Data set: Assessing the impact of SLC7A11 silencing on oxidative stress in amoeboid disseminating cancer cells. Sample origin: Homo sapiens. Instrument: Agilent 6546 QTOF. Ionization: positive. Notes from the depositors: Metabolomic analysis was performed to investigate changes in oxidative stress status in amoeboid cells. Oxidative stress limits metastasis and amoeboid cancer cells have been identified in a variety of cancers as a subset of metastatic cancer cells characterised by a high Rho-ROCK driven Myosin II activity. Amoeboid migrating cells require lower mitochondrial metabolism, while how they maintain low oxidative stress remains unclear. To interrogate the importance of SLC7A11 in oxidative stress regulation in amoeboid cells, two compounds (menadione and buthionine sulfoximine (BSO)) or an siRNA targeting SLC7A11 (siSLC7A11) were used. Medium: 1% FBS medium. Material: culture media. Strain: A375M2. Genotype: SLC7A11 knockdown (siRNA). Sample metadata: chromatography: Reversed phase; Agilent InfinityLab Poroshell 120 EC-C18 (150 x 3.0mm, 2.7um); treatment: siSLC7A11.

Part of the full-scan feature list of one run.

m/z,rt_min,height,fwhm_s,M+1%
236.898,9.67,3.6e4,23,-
117.930,9.67,1.4e4,20,-
451.211,9.67,1.3e4,7,26
492.194,9.67,1.1e4,6,35
450.807,9.67,7.0e3,23,-
102.942,9.67,6.2e3,25,-
282.891,9.67,5.9e3,18,-
239.965,9.69,7.7e3,32,-
180.070,9.71,1.0e4,22,-
201.068,9.71,1.0e4,10,-
514.107,9.71,9.3e3,10,-
196.035,9.71,8.1e3,5,-
594.362,9.71,6.8e3,5,92
705.031,9.71,6.3e3,10,-
187.095,9.72,1.4e4,5,-
476.302,9.72,1.0e4,5,-
413.246,9.72,5.9e3,4,-
118.946,9.74,6.3e3,26,-
240.121,9.76,2.9e4,5,-
298.868,9.76,1.4e4,19,-
258.880,9.76,7.5e3,24,-
375.062,9.76,7.0e3,5,-
213.072,9.76,6.8e3,7,-
235.072,9.76,6.4e3,6,-
555.217,9.76,6.2e3,6,-
194.116,9.76,5.8e3,6,-
102.925,9.77,2.7e4,26,-
247.072,9.77,1.1e4,10,-
513.104,9.79,3.9e4,10,-
322.994,9.79,1.6e4,6,24
316.977,9.79,1.5e4,6,-
245.057,9.79,1.4e4,10,-
169.075,9.81,1.7e4,5,20
619.410,9.81,1.4e4,5,35
199.052,9.81,1.0e4,10,-
218.938,9.81,9.5e3,29,-
428.825,9.82,1.6e4,29,-
109.942,9.82,8.7e3,24,-
158.968,9.82,5.8e3,27,-
116.940,9.84,2.6e4,26,-
